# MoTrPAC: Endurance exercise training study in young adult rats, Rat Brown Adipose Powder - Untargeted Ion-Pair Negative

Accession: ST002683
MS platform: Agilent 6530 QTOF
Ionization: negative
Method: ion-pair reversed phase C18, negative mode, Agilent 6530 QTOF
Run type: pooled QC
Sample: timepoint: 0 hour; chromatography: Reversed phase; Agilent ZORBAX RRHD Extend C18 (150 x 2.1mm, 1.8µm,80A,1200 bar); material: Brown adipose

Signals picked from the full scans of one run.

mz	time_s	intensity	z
405.032	475	2.7e3	-
429.987	476	2.7e3	-
577.960	476	2.5e3	1
754.023	476	2.3e3	-
423.972	476	2.1e3	-
427.013	476	1.9e3	-
386.023	477	2.6e3	-
486.964	477	2.2e3	-
237.951	481	3.0e3	-
376.119	482	4.1e3	-
432.017	483	6.5e3	1
695.087	483	3.0e3	1
410.035	483	2.5e3	-
710.097	484	4.0e3	1
447.028	484	3.3e3	-
735.791	494	1.9e3	-
231.943	495	2.6e3	-
225.926	496	8.1e3	-
565.837	497	2.8e3	-
650.815	497	2.6e3	-
358.198	502	3.9e3	1
316.921	502	1.9e3	-
401.899	503	2.6e3	-
243.899	504	3.4e3	-
571.854	504	2.5e3	-
486.876	504	2.4e3	-
656.832	504	2.2e3	-
480.858	507	2.4e3	-
395.881	508	2.1e3	-
446.049	512	3.3e3	-
1084.146	513	7.3e3	1
513.036	513	4.9e3	1
730.120	513	4.4e3	-
1055.201	513	4.3e3	1
504.045	513	4.0e3	1
360.073	513	3.8e3	-
1011.310	513	3.0e3	1
450.040	513	3.0e3	-
594.972	513	3.0e3	-
300.107	513	2.9e3	-
530.959	513	2.8e3	-
879.039	513	2.7e3	1
1077.180	513	2.6e3	-
1078.136	513	2.3e3	1
1169.123	513	2.3e3	1
964.017	513	2.2e3	-
526.027	513	2.2e3	1
816.043	513	2.1e3	-
303.081	514	5.4e3	1
565.167	514	4.9e3	1
510.061	514	4.7e3	1
509.994	514	4.4e3	1
794.060	514	4.4e3	-
444.027	514	4.0e3	-
368.038	514	3.7e3	-
507.020	514	2.6e3	1
1163.104	514	2.5e3	1
815.025	514	2.4e3	-
793.045	514	2.3e3	-
707.137	514	2.2e3	-
532.043	514	2.0e3	-
737.079	514	2.0e3	-
529.004	514	2.0e3	-
78.960	514	1.9e3	-
885.056	515	4.7e3	1
970.032	515	2.3e3	-
461.998	515	2.0e3	-
600.989	516	5.7e3	-
116.928	516	4.5e3	-
679.948	516	2.3e3	-
161.913	517	6.8e3	-
130.944	517	6.6e3	1
115.921	517	4.5e3	-
132.923	517	3.7e3	-
685.966	517	3.0e3	1
200.858	517	1.9e3	-
1037.932	518	3.3e3	-
230.869	519	2.2e3	-
395.881	529	2.1e3	-
656.831	530	2.1e3	-
254.981	531	3.6e3	-
316.921	531	2.3e3	-
486.876	532	3.3e3	-
243.899	533	3.2e3	-
225.926	534	7.5e3	-
280.158	534	3.4e3	-
571.854	535	2.8e3	-
401.898	536	3.2e3	-
650.813	537	2.2e3	-
245.034	538	2.7e3	-
480.859	538	2.4e3	-
735.792	538	2.2e3	-
565.836	539	2.5e3	-
328.044	540	4.5e3	-
820.768	540	2.0e3	-
248.008	540	2.0e3	-
734.068	543	4.7e3	1
756.050	543	3.3e3	1
841.029	543	2.2e3	-
940.202	543	2.1e3	1
